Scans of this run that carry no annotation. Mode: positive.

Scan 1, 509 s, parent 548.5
548.5 : 100,
224.7 : 72,
545.5 : 50,
436.5 : 29,
488.5 : 29,
184.8 : 26,
375.8 : 24,
546.6 : 23,
264.6 : 22,
293.8 : 21,
376.6 : 19,
384.6 : 19,
503.4 : 17,
162.9 : 17,
178.8 : 16,
271.8 : 16,
366.7 : 16,
461.6 : 16

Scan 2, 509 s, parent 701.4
183.8 : 100,
226.6 : 80,
338.7 : 77,
698.4 : 69,
545.6 : 61,
559.6 : 61,
558.6 : 53,
325.8 : 51,
698.4 : 49,
215.7 : 45,
325.8 : 45,
176.9 : 43,
324.8 : 42,
663.4 : 41,
543.7 : 41,
699.3 : 41,
108.9 : 39,
289.8 : 38

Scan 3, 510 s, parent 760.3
183.8 : 100,
756.3 : 18,
350.6 : 17,
368.6 : 14,
365.7 : 12,
384.7 : 12,
276.7 : 11,
184.8 : 11,
386.7 : 11,
364.7 : 9,
61.9 : 9,
571.6 : 9,
87.0 : 9,
206.8 : 9,
183.4 : 9,
262.7 : 8,
177.0 : 8,
249.8 : 8

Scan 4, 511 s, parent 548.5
548.5 : 100,
224.7 : 75,
488.5 : 68,
545.5 : 63,
375.8 : 56,
548.4 : 52,
225.7 : 51,
232.7 : 49,
401.3 : 48,
172.7 : 47,
192.8 : 47,
237.8 : 46,
437.5 : 46,
184.8 : 45,
103.9 : 44,
470.6 : 44,
108.9 : 44,
324.6 : 44

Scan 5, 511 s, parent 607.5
607.5 : 100,
604.4 : 17,
126.3 : 15,
257.8 : 15,
170.6 : 13,
607.6 : 13,
164.8 : 13,
183.8 : 13,
550.5 : 13,
222.2 : 12,
334.8 : 12,
607.3 : 12,
251.7 : 12,
134.8 : 11,
150.9 : 11,
279.7 : 11,
318.6 : 11,
607.9 : 11

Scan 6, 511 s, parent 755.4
183.8 : 100,
364.7 : 36,
290.8 : 29,
306.8 : 25,
391.7 : 25,
751.3 : 24,
163.7 : 19,
392.7 : 19,
604.4 : 17,
575.9 : 16,
160.9 : 16,
167.8 : 15,
350.6 : 15,
170.8 : 14,
484.4 : 14,
598.5 : 14,
205.8 : 14,
268.8 : 13

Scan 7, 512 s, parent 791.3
183.8 : 100,
184.8 : 14,
226.6 : 14,
404.6 : 11,
791.3 : 9,
787.2 : 9,
124.8 : 9,
791.3 : 8,
167.8 : 8,
168.4 : 7,
195.8 : 7,
650.7 : 7,
65.1 : 7,
604.6 : 7,
53.8 : 7,
384.6 : 7,
398.9 : 7,
154.8 : 7

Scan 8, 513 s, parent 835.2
183.8 : 100,
818.2 : 31,
430.2 : 30,
445.1 : 30,
831.2 : 28,
99.7 : 28,
152.8 : 28,
207.7 : 27,
817.2 : 26,
47.1 : 24,
174.9 : 24,
426.3 : 24,
200.7 : 23,
195.8 : 22,
374.7 : 22,
398.6 : 22,
548.7 : 22,
682.6 : 22

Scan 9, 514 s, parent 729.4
183.8 : 100,
338.7 : 51,
339.8 : 37,
366.7 : 23,
729.3 : 22,
727.3 : 19,
137.9 : 17,
106.9 : 16,
392.7 : 16,
306.8 : 15,
103.9 : 15,
361.7 : 15,
569.6 : 15,
300.7 : 14,
288.8 : 14,
227.9 : 14,
306.2 : 14,
490.5 : 14

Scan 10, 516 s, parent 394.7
122.9 : 100,
46.5 : 98,
228.8 : 96,
283.8 : 93,
143.6 : 89,
237.8 : 87,
326.7 : 82,
336.7 : 78,
334.7 : 76,
308.7 : 75,
255.9 : 71,
158.9 : 69,
391.6 : 69,
68.6 : 67,
227.8 : 67,
236.7 : 67,
216.8 : 65,
309.7 : 62

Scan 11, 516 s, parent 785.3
183.8 : 100,
366.7 : 26,
158.7 : 25,
785.3 : 19,
184.8 : 16,
276.8 : 15,
490.6 : 15,
391.6 : 15,
782.3 : 15,
76.0 : 14,
260.7 : 14,
720.0 : 14,
726.3 : 14,
434.2 : 13,
321.7 : 13,
783.4 : 13,
108.6 : 13,
164.8 : 13

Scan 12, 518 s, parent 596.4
146.8 : 100,
172.8 : 60,
596.6 : 56,
236.8 : 54,
124.9 : 51,
208.8 : 50,
313.8 : 50,
100.1 : 48,
264.8 : 47,
134.9 : 45,
168.8 : 45,
108.9 : 43,
214.8 : 43,
248.7 : 41,
296.7 : 41,
412.6 : 41,
178.8 : 40,
232.8 : 40

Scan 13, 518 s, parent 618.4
618.4 : 100,
466.5 : 52,
155.8 : 41,
172.8 : 40,
503.1 : 39,
311.6 : 37,
616.4 : 37,
348.7 : 36,
161.9 : 36,
582.4 : 36,
346.7 : 35,
206.8 : 34,
484.3 : 34,
243.8 : 33,
615.4 : 33,
615.5 : 33,
262.5 : 33,
288.5 : 33

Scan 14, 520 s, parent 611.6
310.8 : 100,
311.8 : 82,
611.6 : 45,
310.7 : 30,
282.8 : 27,
247.1 : 23,
171.8 : 21,
462.1 : 21,
609.6 : 21,
150.9 : 21,
436.6 : 21,
134.8 : 20,
466.5 : 20,
605.8 : 20,
250.7 : 19,
265.7 : 19,
307.7 : 19,
611.3 : 19

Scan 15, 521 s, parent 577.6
577.6 : 100,
299.8 : 51,
575.5 : 27,
300.8 : 19,
575.5 : 17,
85.8 : 16,
573.5 : 15,
214.8 : 15,
165.1 : 14,
575.8 : 13,
416.7 : 13,
543.3 : 13,
51.4 : 12,
237.7 : 12,
338.7 : 12,
466.5 : 12,
424.6 : 12,
447.6 : 12

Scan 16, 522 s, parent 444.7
250.8 : 100,
442.6 : 95,
398.6 : 91,
442.6 : 91,
120.9 : 89,
284.7 : 89,
244.7 : 86,
167.9 : 84,
121.8 : 79,
50.4 : 77,
135.9 : 77,
309.7 : 77,
70.0 : 75,
172.9 : 75,
246.7 : 75,
400.5 : 73,
442.4 : 73,
444.6 : 73

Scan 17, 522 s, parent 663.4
521.7 : 100,
522.7 : 45,
659.4 : 35,
661.3 : 35,
185.8 : 31,
661.4 : 30,
660.3 : 29,
307.4 : 28,
304.8 : 28,
139.8 : 27,
267.8 : 26,
519.7 : 25,
663.3 : 23,
262.7 : 23,
302.7 : 22,
231.8 : 22,
226.6 : 21,
528.5 : 21

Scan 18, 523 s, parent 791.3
183.8 : 100,
791.3 : 21,
631.6 : 13,
682.4 : 10,
102.6 : 9,
113.8 : 9,
82.2 : 9,
602.4 : 9,
787.3 : 9,
336.6 : 9,
358.6 : 9,
390.6 : 9,
654.9 : 9,
636.7 : 8,
108.9 : 8,
149.1 : 8,
678.3 : 8,
106.7 : 8

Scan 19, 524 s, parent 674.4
553.6 : 100,
672.4 : 64,
161.8 : 57,
674.4 : 55,
533.7 : 52,
339.7 : 49,
521.7 : 46,
174.9 : 38,
143.8 : 37,
162.9 : 37,
293.8 : 37,
497.5 : 36,
140.8 : 35,
515.7 : 34,
348.7 : 33,
127.5 : 33,
316.7 : 33,
535.7 : 33

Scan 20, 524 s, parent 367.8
367.8 : 100,
252.7 : 26,
204.7 : 25,
140.8 : 24,
148.9 : 22,
334.5 : 21,
363.6 : 21,
149.0 : 20,
179.7 : 20,
264.7 : 20,
300.7 : 20,
359.7 : 20,
340.7 : 18,
113.8 : 17,
116.8 : 17,
94.9 : 16,
266.7 : 16,
228.8 : 14

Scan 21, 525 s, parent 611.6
310.8 : 100,
611.6 : 35,
283.8 : 23,
476.5 : 19,
609.4 : 15,
260.8 : 14,
311.8 : 14,
607.1 : 14,
454.5 : 13,
590.1 : 13,
265.7 : 13,
607.5 : 13,
329.7 : 12,
478.6 : 12,
381.7 : 12,
196.4 : 11,
218.2 : 11,
420.6 : 11

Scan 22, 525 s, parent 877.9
470.3 : 100,
472.3 : 39,
226.6 : 23,
471.3 : 23,
474.3 : 20,
473.3 : 19,
148.3 : 19,
185.8 : 18,
717.4 : 18,
183.8 : 17,
261.8 : 17,
276.7 : 17,
559.5 : 16,
817.3 : 16,
120.9 : 16,
167.8 : 15,
280.7 : 15,
204.1 : 15

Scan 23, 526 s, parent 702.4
338.7 : 100,
339.7 : 65,
226.6 : 61,
324.8 : 58,
106.9 : 47,
183.8 : 42,
545.7 : 41,
558.6 : 40,
560.6 : 34,
124.9 : 30,
548.6 : 29,
136.9 : 28,
312.8 : 28,
163.7 : 28,
120.9 : 27,
244.8 : 26,
557.6 : 26,
218.6 : 25

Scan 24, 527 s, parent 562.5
559.5 : 100,
560.5 : 55,
196.8 : 42,
562.5 : 36,
447.5 : 30,
235.8 : 29,
499.6 : 28,
253.7 : 27,
558.5 : 27,
559.6 : 27,
226.6 : 25,
387.6 : 25,
304.7 : 22,
262.7 : 21,
558.5 : 21,
178.8 : 18,
261.8 : 18,
180.8 : 17

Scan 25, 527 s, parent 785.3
183.8 : 100,
726.3 : 36,
184.8 : 26,
499.9 : 19,
783.3 : 19,
785.3 : 19,
780.3 : 18,
280.4 : 18,
405.7 : 17,
368.7 : 16,
478.6 : 16,
154.9 : 15,
341.6 : 15,
108.1 : 14,
193.8 : 14,
367.7 : 14,
629.6 : 14,
74.4 : 14

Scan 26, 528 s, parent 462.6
462.6 : 100,
350.6 : 29,
367.4 : 20,
242.8 : 19,
360.7 : 19,
122.8 : 16,
140.8 : 16,
358.7 : 16,
263.7 : 15,
104.9 : 15,
112.9 : 15,
156.8 : 15,
402.6 : 15,
460.5 : 15,
224.8 : 14,
265.5 : 14,
132.8 : 14,
460.5 : 14

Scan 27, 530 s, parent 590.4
590.4 : 100,
587.5 : 34,
66.4 : 31,
588.5 : 30,
248.9 : 29,
103.9 : 27,
590.5 : 27,
212.7 : 27,
183.8 : 26,
529.6 : 25,
244.7 : 25,
405.6 : 23,
504.6 : 23,
588.6 : 23,
224.7 : 23,
289.8 : 22,
148.9 : 22,
587.4 : 22

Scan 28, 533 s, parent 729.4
183.8 : 100,
338.7 : 58,
391.7 : 33,
339.7 : 31,
729.3 : 27,
163.7 : 21,
49.9 : 20,
90.9 : 19,
248.7 : 19,
336.6 : 19,
576.6 : 18,
726.3 : 18,
726.7 : 18,
353.7 : 18,
327.6 : 17,
296.8 : 17,
337.6 : 17,
177.7 : 17

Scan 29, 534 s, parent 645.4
645.4 : 100,
643.4 : 83,
279.7 : 39,
583.5 : 35,
261.7 : 28,
533.5 : 28,
319.6 : 24,
534.5 : 24,
623.8 : 21,
477.6 : 21,
137.9 : 20,
492.7 : 20,
618.0 : 20,
642.5 : 20,
465.8 : 19,
531.4 : 19,
471.5 : 19,
235.8 : 18

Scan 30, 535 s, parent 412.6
300.7 : 100,
188.7 : 67,
412.6 : 47,
170.7 : 38,
171.7 : 18,
340.7 : 12,
359.7 : 11,
249.6 : 11,
412.7 : 11,
160.7 : 10,
152.9 : 10,
183.8 : 10,
412.5 : 10,
124.8 : 10,
110.8 : 9,
120.4 : 9,
137.7 : 9,
224.8 : 9

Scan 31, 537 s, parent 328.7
108.9 : 100,
182.7 : 34,
328.7 : 34,
311.7 : 28,
185.9 : 27,
188.5 : 20,
161.1 : 12,
177.2 : 5

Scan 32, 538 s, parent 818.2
183.8 : 100,
428.6 : 76,
429.6 : 19,
814.3 : 16,
477.5 : 11,
818.2 : 11,
67.2 : 11,
815.3 : 11,
51.2 : 11,
207.7 : 10,
816.2 : 10,
446.5 : 10,
426.5 : 10,
135.3 : 10,
253.5 : 10,
167.8 : 9,
608.6 : 9,
46.4 : 9

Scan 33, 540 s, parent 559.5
559.5 : 100,
555.6 : 51,
557.5 : 42,
500.6 : 31,
196.8 : 27,
251.7 : 26,
447.5 : 25,
387.6 : 24,
556.6 : 22,
284.8 : 18,
235.8 : 18,
385.6 : 18,
255.9 : 17,
534.4 : 16,
499.6 : 15,
557.6 : 15,
278.7 : 14,
445.5 : 14

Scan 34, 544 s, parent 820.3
428.5 : 100,
183.8 : 60,
429.6 : 27,
820.3 : 22,
430.5 : 16,
412.6 : 15,
413.6 : 12,
818.2 : 10,
432.5 : 9,
430.7 : 9,
200.7 : 8,
816.3 : 8,
817.3 : 8,
348.5 : 8,
817.3 : 8,
430.5 : 7,
485.6 : 7,
226.6 : 7

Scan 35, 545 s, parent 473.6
473.6 : 100,
361.7 : 86,
249.7 : 25,
471.6 : 24,
412.6 : 22,
362.7 : 20,
137.4 : 15,
191.7 : 15,
412.6 : 14,
372.7 : 14,
150.8 : 14,
275.5 : 14,
128.9 : 13,
170.8 : 13,
171.8 : 13,
181.8 : 13,
247.7 : 13,
364.6 : 13

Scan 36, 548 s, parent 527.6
282.8 : 100,
310.8 : 24,
283.8 : 21,
390.7 : 18,
296.8 : 10,
525.7 : 9,
269.8 : 9,
297.8 : 7,
269.5 : 7,
293.4 : 7,
240.9 : 7,
184.6 : 7,
241.9 : 7,
270.8 : 7,
524.4 : 7,
510.7 : 6,
527.7 : 6,
452.5 : 6

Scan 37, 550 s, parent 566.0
226.6 : 100,
158.7 : 81,
201.8 : 48,
265.7 : 47,
247.7 : 30,
248.7 : 28,
563.5 : 24,
234.8 : 23,
48.3 : 23,
249.7 : 22,
104.9 : 21,
222.8 : 20,
81.6 : 20,
488.5 : 20,
108.1 : 19,
421.7 : 19,
562.5 : 19,
164.3 : 18

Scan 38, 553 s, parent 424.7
424.7 : 100,
303.2 : 14,
180.8 : 13,
124.9 : 12,
222.5 : 11,
422.5 : 11,
121.9 : 11,
236.7 : 10,
424.6 : 10,
258.2 : 10,
267.7 : 10,
276.3 : 10,
276.7 : 10,
393.7 : 9,
132.8 : 9,
265.7 : 9,
199.6 : 8,
356.6 : 8

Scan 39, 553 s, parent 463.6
175.8 : 100,
147.9 : 53,
121.9 : 41,
114.0 : 40,
108.9 : 38,
75.0 : 35,
380.7 : 35,
148.9 : 34,
137.0 : 33,
323.3 : 33,
172.7 : 33,
176.8 : 31,
300.2 : 31,
463.6 : 31,
128.4 : 30,
166.8 : 29,
346.7 : 29,
149.9 : 28

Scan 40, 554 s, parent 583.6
583.6 : 100,
310.8 : 34,
299.8 : 20,
282.8 : 19,
269.2 : 15,
230.3 : 13,
327.8 : 13,
486.4 : 13,
580.5 : 13,
375.3 : 12,
53.7 : 12,
252.7 : 12,
321.4 : 12,
497.6 : 12,
121.1 : 11,
313.8 : 11,
244.5 : 11,
505.0 : 11

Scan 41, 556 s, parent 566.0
226.6 : 100,
158.7 : 67,
562.6 : 41,
562.5 : 38,
255.8 : 29,
256.9 : 26,
283.8 : 26,
309.4 : 24,
183.8 : 23,
505.6 : 23,
216.8 : 22,
564.2 : 22,
290.2 : 21,
257.9 : 21,
210.7 : 20,
322.7 : 20,
160.7 : 19,
178.8 : 19

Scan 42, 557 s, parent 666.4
527.6 : 100,
509.6 : 65,
666.5 : 28,
664.4 : 26,
184.8 : 23,
528.6 : 23,
537.7 : 21,
162.9 : 20,
115.9 : 20,
262.7 : 18,
662.4 : 18,
139.8 : 18,
663.5 : 18,
147.8 : 17,
264.7 : 17,
277.7 : 17,
666.4 : 17,
152.8 : 16

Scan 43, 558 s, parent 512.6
512.6 : 100,
255.9 : 31,
282.8 : 24,
256.9 : 24,
510.6 : 18,
512.7 : 17,
158.7 : 14,
362.6 : 14,
480.5 : 12,
511.0 : 12,
512.5 : 12,
103.6 : 12,
226.3 : 12,
226.6 : 12,
227.9 : 12,
101.9 : 11,
464.3 : 11,
127.9 : 11

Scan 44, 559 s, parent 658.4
658.4 : 100,
261.8 : 34,
598.5 : 33,
517.7 : 31,
521.7 : 30,
518.7 : 25,
519.7 : 23,
226.6 : 21,
262.8 : 20,
656.4 : 19,
520.7 : 19,
202.8 : 18,
279.8 : 18,
222.8 : 17,
146.9 : 17,
206.9 : 17,
158.7 : 16,
500.7 : 16

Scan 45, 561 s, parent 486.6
486.6 : 100,
484.6 : 48,
484.5 : 26,
259.7 : 22,
411.4 : 21,
486.5 : 20,
486.7 : 20,
179.4 : 19,
204.8 : 19,
227.9 : 19,
290.8 : 18,
485.0 : 17,
180.8 : 17,
386.7 : 17,
172.8 : 16,
363.2 : 16,
212.7 : 15,
148.7 : 15

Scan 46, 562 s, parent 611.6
310.8 : 100,
311.8 : 31,
611.6 : 27,
609.5 : 13,
609.4 : 12,
607.6 : 11,
282.8 : 10,
418.6 : 10,
308.2 : 9,
304.7 : 9,
341.7 : 9,
160.9 : 9,
216.6 : 8,
236.8 : 8,
456.6 : 8,
244.0 : 8,
231.7 : 8,
338.8 : 8

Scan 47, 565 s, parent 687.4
687.4 : 100,
250.7 : 89,
529.6 : 82,
684.3 : 75,
324.6 : 52,
630.4 : 49,
268.7 : 48,
548.6 : 48,
391.6 : 44,
685.3 : 38,
162.8 : 36,
183.8 : 36,
178.9 : 36,
166.3 : 35,
269.7 : 35,
276.5 : 35,
202.7 : 34,
283.8 : 34

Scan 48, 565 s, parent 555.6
310.8 : 100,
282.8 : 53,
311.8 : 18,
283.8 : 17,
555.6 : 13,
121.9 : 6,
83.5 : 6,
190.9 : 6,
308.8 : 6,
139.0 : 5,
270.9 : 5,
300.7 : 5,
107.9 : 5,
153.0 : 5,
270.7 : 5,
198.0 : 5,
251.7 : 5,
309.4 : 5

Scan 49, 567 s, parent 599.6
224.7 : 100,
310.8 : 97,
206.7 : 40,
599.6 : 38,
225.7 : 37,
331.4 : 35,
544.6 : 34,
535.5 : 30,
311.8 : 29,
568.0 : 28,
165.1 : 27,
226.6 : 27,
282.8 : 27,
136.9 : 26,
487.5 : 25,
599.9 : 25,
166.9 : 24,
324.8 : 24

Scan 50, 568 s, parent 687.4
687.4 : 100,
268.7 : 61,
250.7 : 57,
685.4 : 36,
630.4 : 35,
261.7 : 26,
623.8 : 20,
259.8 : 20,
684.4 : 20,
324.6 : 19,
406.2 : 18,
307.7 : 17,
683.4 : 17,
352.3 : 17,
197.1 : 17,
631.4 : 17,
120.9 : 16,
232.7 : 16

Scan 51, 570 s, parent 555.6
310.8 : 100,
282.8 : 51,
311.8 : 29,
283.8 : 18,
555.6 : 15,
284.8 : 3,
242.8 : 3,
241.9 : 3,
205.5 : 2,
337.2 : 2,
551.5 : 2,
108.9 : 2,
131.0 : 2,
312.8 : 2,
553.7 : 2,
251.6 : 2,
98.2 : 2

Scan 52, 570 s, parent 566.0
226.6 : 100,
158.7 : 42,
562.5 : 37,
227.9 : 35,
255.8 : 25,
99.9 : 24,
390.2 : 24,
564.4 : 24,
169.5 : 23,
562.4 : 22,
141.0 : 22,
177.1 : 21,
284.8 : 19,
52.7 : 18,
221.8 : 18,
517.8 : 18,
216.6 : 18,
95.4 : 17

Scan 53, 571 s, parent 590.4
590.4 : 100,
530.5 : 30,
210.7 : 26,
587.6 : 26,
478.5 : 26,
588.5 : 24,
390.7 : 23,
211.7 : 22,
586.6 : 20,
588.5 : 20,
588.5 : 20,
375.7 : 18,
587.5 : 18,
351.7 : 17,
234.8 : 17,
176.9 : 16,
136.8 : 16,
144.8 : 16

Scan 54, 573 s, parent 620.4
618.4 : 100,
618.4 : 97,
333.7 : 95,
372.6 : 90,
196.8 : 89,
311.7 : 89,
244.8 : 87,
413.2 : 85,
216.6 : 84,
228.8 : 82,
573.9 : 82,
425.6 : 80,
620.4 : 80,
616.3 : 77,
620.3 : 77,
98.9 : 75,
148.8 : 75,
210.8 : 75

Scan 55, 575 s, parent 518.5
518.5 : 100,
406.6 : 43,
407.6 : 11,
515.6 : 10,
514.6 : 8,
180.1 : 7,
472.2 : 7,
518.4 : 7,
514.6 : 6,
274.7 : 6,
354.1 : 6,
380.7 : 6,
484.1 : 6,
188.9 : 5,
516.6 : 5,
153.1 : 5,
295.6 : 5,
320.7 : 5

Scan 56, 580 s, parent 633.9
226.6 : 100,
520.5 : 17,
631.2 : 15,
631.4 : 15,
158.7 : 15,
630.5 : 15,
598.6 : 12,
632.4 : 12,
136.9 : 12,
384.5 : 12,
95.5 : 11,
142.6 : 11,
83.0 : 11,
110.9 : 11,
152.1 : 11,
254.7 : 11,
357.7 : 11,
629.4 : 11

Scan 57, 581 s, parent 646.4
646.4 : 100,
643.5 : 15,
499.7 : 15,
644.5 : 15,
517.7 : 14,
295.8 : 12,
535.5 : 11,
493.1 : 11,
516.5 : 11,
226.6 : 10,
456.4 : 10,
464.1 : 10,
262.7 : 10,
240.5 : 9,
409.7 : 9,
114.9 : 9,
216.6 : 9,
230.7 : 9

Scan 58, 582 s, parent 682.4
518.5 : 100,
682.4 : 91,
529.6 : 67,
527.6 : 52,
649.9 : 48,
613.9 : 48,
679.4 : 45,
458.6 : 44,
541.6 : 44,
678.4 : 44,
612.5 : 42,
679.9 : 41,
138.9 : 40,
354.6 : 40,
324.6 : 39,
613.5 : 39,
143.9 : 36,
280.7 : 36

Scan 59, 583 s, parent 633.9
226.6 : 100,
630.5 : 32,
556.5 : 16,
159.9 : 16,
294.5 : 15,
228.6 : 14,
292.7 : 14,
430.2 : 14,
633.6 : 14,
562.5 : 14,
633.5 : 14,
121.9 : 14,
588.5 : 14,
270.7 : 13,
47.6 : 13,
480.5 : 13,
502.3 : 13,
574.6 : 13

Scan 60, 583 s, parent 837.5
183.8 : 100,
430.2 : 66,
498.1 : 57,
362.3 : 51,
226.6 : 50,
284.8 : 23,
431.3 : 23,
771.3 : 23,
417.7 : 22,
184.8 : 21,
339.7 : 20,
458.4 : 20,
700.4 : 20,
779.3 : 20,
430.3 : 19,
466.1 : 19,
554.4 : 19,
837.2 : 19

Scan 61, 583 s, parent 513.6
180.8 : 100,
108.9 : 66,
509.6 : 46,
181.8 : 40,
97.9 : 30,
470.6 : 30,
122.8 : 28,
75.9 : 26,
325.8 : 26,
126.5 : 25,
376.6 : 25,
198.7 : 23,
136.8 : 23,
282.8 : 22,
245.7 : 22,
256.9 : 22,
268.7 : 22,
513.5 : 21

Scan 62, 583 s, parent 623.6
234.7 : 100,
180.8 : 79,
620.4 : 78,
339.8 : 73,
216.6 : 60,
206.7 : 53,
620.6 : 53,
108.9 : 51,
330.7 : 51,
623.6 : 51,
208.7 : 49,
343.7 : 49,
374.7 : 48,
607.9 : 47,
264.5 : 46,
61.0 : 45,
178.8 : 45,
49.3 : 44

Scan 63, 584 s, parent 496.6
180.8 : 100,
226.6 : 71,
158.7 : 67,
494.5 : 58,
496.6 : 54,
493.5 : 30,
152.8 : 27,
180.6 : 25,
109.9 : 25,
176.8 : 25,
68.7 : 24,
180.6 : 24,
312.4 : 24,
298.7 : 23,
124.9 : 23,
496.5 : 23,
80.2 : 22,
452.7 : 21

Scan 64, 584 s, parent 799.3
183.8 : 100,
756.3 : 46,
799.3 : 43,
799.3 : 33,
303.7 : 29,
796.2 : 29,
486.6 : 28,
736.3 : 28,
493.7 : 27,
557.9 : 26,
428.6 : 26,
472.5 : 26,
795.8 : 26,
320.6 : 25,
370.6 : 25,
132.9 : 25,
202.9 : 25,
364.7 : 25

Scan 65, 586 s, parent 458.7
458.7 : 100,
458.6 : 30,
456.6 : 22,
134.7 : 22,
456.6 : 20,
107.8 : 19,
327.0 : 16,
373.7 : 15,
196.8 : 14,
233.6 : 14,
456.5 : 14,
456.7 : 14,
338.8 : 13,
386.7 : 13,
276.5 : 12,
184.6 : 12,
332.6 : 12,
347.9 : 12

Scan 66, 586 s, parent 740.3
740.3 : 100,
226.6 : 85,
736.3 : 70,
108.9 : 56,
738.5 : 50,
669.4 : 41,
366.7 : 39,
158.7 : 36,
140.8 : 35,
674.3 : 34,
181.7 : 32,
318.7 : 31,
352.7 : 30,
200.7 : 30,
393.6 : 29,
272.8 : 27,
687.5 : 27,
585.6 : 26

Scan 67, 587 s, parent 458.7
458.7 : 100,
456.7 : 28,
458.5 : 23,
151.8 : 22,
217.8 : 21,
202.8 : 20,
455.6 : 20,
90.8 : 19,
158.7 : 19,
274.7 : 18,
276.7 : 18,
402.6 : 18,
346.6 : 18,
441.6 : 18,
455.5 : 18,
234.8 : 17,
456.6 : 17,
416.7 : 17

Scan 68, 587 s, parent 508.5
508.5 : 100,
506.5 : 62,
468.6 : 59,
396.6 : 50,
505.5 : 48,
222.7 : 44,
235.7 : 40,
209.9 : 38,
220.8 : 35,
68.7 : 34,
122.9 : 34,
123.9 : 32,
450.2 : 32,
226.6 : 32,
442.6 : 31,
171.8 : 29,
372.6 : 29,
136.9 : 28

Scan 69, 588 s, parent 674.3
674.3 : 100,
517.7 : 64,
518.7 : 41,
670.4 : 23,
261.8 : 23,
519.6 : 20,
279.8 : 19,
114.9 : 17,
500.7 : 17,
517.4 : 17,
671.3 : 17,
672.5 : 16,
109.4 : 16,
362.3 : 16,
312.6 : 15,
597.5 : 15,
116.9 : 15,
158.7 : 15

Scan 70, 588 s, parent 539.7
539.7 : 100,
255.9 : 54,
310.8 : 43,
282.8 : 26,
273.8 : 16,
283.8 : 16,
256.9 : 16,
311.8 : 13,
166.7 : 12,
199.3 : 11,
200.7 : 11,
235.8 : 11,
125.4 : 11,
399.7 : 11,
255.9 : 11,
74.6 : 11,
346.7 : 10,
301.8 : 10

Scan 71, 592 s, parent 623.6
623.6 : 100,
310.8 : 29,
621.4 : 29,
339.8 : 28,
466.7 : 19,
623.5 : 19,
623.4 : 19,
262.7 : 18,
180.8 : 17,
340.8 : 17,
503.5 : 17,
158.7 : 17,
294.5 : 17,
204.7 : 16,
211.0 : 16,
314.7 : 16,
217.8 : 16,
113.4 : 15

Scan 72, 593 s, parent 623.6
623.6 : 100,
620.4 : 99,
226.6 : 98,
158.7 : 67,
339.8 : 58,
621.4 : 55,
621.5 : 45,
357.8 : 42,
310.8 : 41,
493.0 : 39,
318.7 : 38,
524.1 : 37,
252.5 : 36,
560.4 : 36,
218.6 : 36,
258.8 : 35,
366.3 : 35,
619.4 : 34

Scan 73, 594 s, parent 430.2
158.7 : 100,
430.5 : 55,
428.6 : 24,
90.8 : 24,
430.5 : 24,
226.6 : 23,
203.5 : 22,
47.3 : 22,
123.9 : 21,
192.8 : 20,
360.7 : 19,
430.6 : 19,
244.2 : 18,
276.7 : 18,
370.7 : 18,
159.7 : 17,
428.6 : 17,
152.8 : 17

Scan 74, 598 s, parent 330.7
330.7 : 100,
109.2 : 46,
107.8 : 39,
311.8 : 39,
124.9 : 38,
128.8 : 36,
328.7 : 35,
314.7 : 33,
204.9 : 12

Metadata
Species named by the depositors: Bryozoans and Tunicates
Acquired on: maXis
Study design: Benthic interaction samples (mostly bryozoans and tunicates) were collected from ARMS plates in Moorea.
Preparation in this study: Extracted with ethyl acetate and methanol; UPLC-MS/MS on a Bruker maXis qTOF.
Extract: ethyl acetate and methanol
Setting: ARMS plates, Moorea, Pacific Ocean
Method: UPLC-MS/MS qTOF maXis
Data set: Moorea Interactions 2014 UPLC-MS/MS qTOF Maxis
